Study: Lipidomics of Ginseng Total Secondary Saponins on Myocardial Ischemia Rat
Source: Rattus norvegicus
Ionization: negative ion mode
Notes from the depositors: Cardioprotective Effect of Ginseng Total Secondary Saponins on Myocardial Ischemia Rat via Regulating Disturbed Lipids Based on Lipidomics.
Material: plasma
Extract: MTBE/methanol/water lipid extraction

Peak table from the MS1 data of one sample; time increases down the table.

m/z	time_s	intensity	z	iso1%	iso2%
844.564	1047	2.3e3	-	-	-
791.491	1048	2.0e3	-	-	-
568.363	1048	1.3e3	-	-	-
805.582	1050	1.6e3	-	-	-
895.552	1052	1.4e3	-	-	-
742.500	1053	3.2e3	-	-	-
826.533	1053	1.0e3	-	-	-
736.481	1054	1.3e3	-	-	-
627.410	1055	4.4e3	-	-	-
894.550	1055	2.2e3	-	-	-
698.417	1055	1.4e3	-	-	-
904.576	1056	2.5e3	-	-	-
855.581	1056	1.5e3	-	-	-
922.839	1061	2.6e3	-	-	-
805.411	1061	1.7e3	-	-	-
966.664	1062	1.9e3	-	-	-
713.458	1063	1.6e3	-	-	-
1125.957	1065	5.7e3	-	-	-
568.363	1065	1.6e3	-	-	-
958.883	1066	2.7e3	-	-	-
805.580	1066	2.3e3	-	-	-
855.660	1068	1.5e3	-	-	-
610.419	1068	1.1e3	-	-	-
1126.961	1070	3.8e3	-	-	-
418.294	1071	9.4e2	-	-	-
713.457	1072	1.9e3	-	-	-
860.695	1073	2.2e3	-	-	-
804.566	1074	1.9e3	-	-	-
958.884	1079	1.6e3	-	-	-
932.868	1080	3.6e3	-	-	-
946.883	1082	2.2e3	-	-	-
826.536	1085	8.8e2	-	-	-
725.510	1090	3.1e3	-	-	-
855.581	1091	2.0e3	-	-	-
740.475	1091	8.7e2	-	-	-
886.556	1095	2.0e3	-	-	-
678.502	1095	1.3e3	-	-	-
941.640	1096	2.1e3	-	-	-
717.478	1097	2.4e3	-	-	-
628.413	1097	1.3e3	-	-	-
742.501	1099	4.0e3	-	-	-
828.580	1099	1.8e3	-	-	-
742.539	1099	1.2e3	-	-	-
871.553	1099	1.1e3	-	-	-
791.491	1100	2.1e3	-	-	-
899.584	1101	1.1e3	-	-	-
960.900	1106	2.0e3	-	-	-
804.566	1106	1.9e3	-	-	-
879.596	1106	1.7e3	-	-	-
884.519	1108	2.9e3	-	-	-
736.482	1108	2.0e3	-	-	-
418.294	1108	1.1e3	-	-	-
816.532	1108	9.2e2	-	-	-
858.681	1109	2.5e3	-	-	-
966.663	1109	1.6e3	-	-	-
941.639	1110	2.1e3	-	-	-
713.458	1110	1.9e3	-	-	-
939.608	1112	8.7e2	-	-	-
713.460	1113	2.3e3	-	-	-
878.593	1118	2.5e3	-	-	-
804.565	1118	1.4e3	-	-	-
855.582	1120	2.2e3	-	-	-
713.441	1120	8.6e2	-	-	-
628.413	1123	1.2e3	-	-	-
885.524	1124	7.9e2	-	-	-
805.410	1125	3.2e3	-	-	-
858.681	1126	1.8e3	-	-	-
878.593	1129	2.3e3	-	-	-
826.606	1132	7.8e2	-	-	-
792.533	1133	2.4e3	-	-	-
713.456	1134	1.5e3	-	-	-
413.279	1135	1.7e3	-	-	-
610.420	1137	1.5e3	-	-	-
844.565	1139	1.4e3	-	-	-
713.458	1139	1.3e3	-	-	-
894.549	1142	2.6e3	-	-	-
922.580	1142	1.6e3	-	-	-
804.565	1143	1.8e3	-	-	-
826.536	1146	1.4e3	-	-	-
713.458	1149	1.9e3	-	-	-
819.552	1149	1.6e3	-	-	-
832.598	1150	1.4e3	-	-	-
855.583	1158	1.9e3	-	-	-
830.563	1158	1.3e3	-	-	-
922.583	1160	1.4e3	-	-	-
858.679	1161	1.6e3	-	-	-
828.579	1165	1.4e3	-	-	-
610.419	1166	1.4e3	-	-	-
628.413	1169	1.0e3	-	-	-
826.534	1170	1.3e3	-	-	-
886.555	1170	1.3e3	-	-	-
740.474	1170	1.0e3	-	-	-
713.457	1172	1.9e3	-	-	-
830.563	1176	2.1e3	-	-	-
966.664	1176	1.5e3	-	-	-
941.640	1177	1.8e3	-	-	-
905.578	1177	1.1e3	-	-	-
878.594	1178	2.6e3	1	40	-
898.581	1179	2.2e3	-	-	-
816.532	1181	1.1e3	-	-	-
713.440	1182	9.4e2	-	-	-
886.554	1183	1.7e3	-	-	-
418.293	1183	1.2e3	-	-	-
851.566	1184	2.4e3	-	-	-
805.410	1184	2.2e3	-	-	-
855.581	1184	1.5e3	-	-	-
829.582	1193	1.3e3	-	-	-
717.478	1194	2.4e3	-	-	-
602.388	1195	3.4e3	-	-	-
836.567	1195	1.3e3	-	-	-
418.294	1204	1.1e3	-	-	-
855.581	1205	2.7e3	-	-	-
714.460	1206	1.8e3	-	-	-
828.581	1206	1.6e3	-	-	-
717.478	1209	2.1e3	-	-	-
678.501	1211	1.9e3	-	-	-
859.692	1212	2.1e3	-	-	-
791.491	1213	2.2e3	-	-	-
413.279	1215	2.0e3	-	-	-
966.663	1215	1.8e3	-	-	-
941.640	1217	2.4e3	-	-	-
886.555	1217	1.8e3	-	-	-
898.582	1218	1.7e3	-	-	-
826.536	1219	1.3e3	-	-	-
838.595	1220	3.5e3	-	-	-
859.694	1220	2.1e3	-	-	-
804.579	1221	2.7e3	-	-	-
855.582	1221	1.6e3	-	-	-
820.566	1223	1.7e3	-	-	-
610.419	1224	1.6e3	-	-	-
870.550	1224	1.6e3	-	-	-
941.641	1227	1.5e3	-	-	-
966.664	1229	1.6e3	-	-	-
791.492	1235	1.9e3	-	-	-
858.679	1236	1.2e3	-	-	-
820.565	1239	1.4e3	-	-	-
826.534	1239	7.8e2	-	-	-
713.456	1241	1.5e3	-	-	-
829.581	1244	1.1e3	-	-	-
826.535	1249	1.4e3	-	-	-
857.677	1251	2.6e3	-	-	-
413.279	1251	1.5e3	-	-	-
790.583	1252	1.6e3	-	-	-
830.564	1254	2.1e3	-	-	-
898.580	1258	2.1e3	-	-	-
820.567	1258	1.2e3	-	-	-
717.478	1259	2.0e3	-	-	-
678.502	1263	1.9e3	-	-	-
610.419	1265	2.0e3	-	-	-
740.475	1265	1.3e3	-	-	-
792.533	1267	2.7e3	-	-	-
855.581	1272	1.9e3	-	-	-
860.700	1273	1.4e3	-	-	-
713.457	1273	1.3e3	-	-	-
828.580	1273	1.1e3	-	-	-
829.582	1276	1.2e3	-	-	-
725.510	1282	2.4e3	-	-	-
819.551	1284	1.4e3	-	-	-
713.457	1284	1.3e3	-	-	-
966.665	1285	1.4e3	-	-	-
740.472	1288	8.5e2	-	-	-
941.640	1289	2.1e3	-	-	-
736.481	1289	1.5e3	-	-	-
717.478	1291	1.8e3	-	-	-
826.694	1294	7.6e2	-	-	-
894.550	1295	2.1e3	-	-	-
898.581	1297	1.9e3	-	-	-
418.293	1297	9.6e2	-	-	-
826.538	1298	1.2e3	-	-	-
610.420	1301	1.3e3	-	-	-
819.552	1303	1.7e3	-	-	-
844.565	1303	1.5e3	-	-	-
941.640	1305	2.0e3	-	-	-
886.556	1306	2.1e3	-	-	-
713.438	1307	1.1e3	-	-	-
826.533	1307	1.1e3	-	-	-
713.456	1309	1.7e3	-	-	-
878.593	1312	1.9e3	-	-	-
855.582	1312	1.8e3	-	-	-
804.565	1314	1.7e3	-	-	-
413.279	1314	9.2e2	-	-	-
836.567	1316	1.5e3	-	-	-
894.550	1317	1.7e3	-	-	-
736.481	1317	1.3e3	-	-	-
820.566	1317	1.3e3	-	-	-
830.563	1318	1.5e3	-	-	-
884.520	1318	1.4e3	-	-	-
678.503	1318	1.3e3	-	-	-
791.491	1326	2.4e3	-	-	-
747.566	1328	1.9e3	-	-	-
836.568	1328	1.2e3	-	-	-
713.439	1329	1.2e3	-	-	-
855.662	1330	1.0e3	-	-	-
736.480	1331	1.2e3	-	-	-
804.566	1333	1.3e3	-	-	-
713.456	1340	2.0e3	-	-	-
851.566	1341	2.0e3	-	-	-
602.388	1343	2.3e3	-	-	-
830.563	1343	1.7e3	-	-	-
829.578	1343	1.4e3	-	-	-
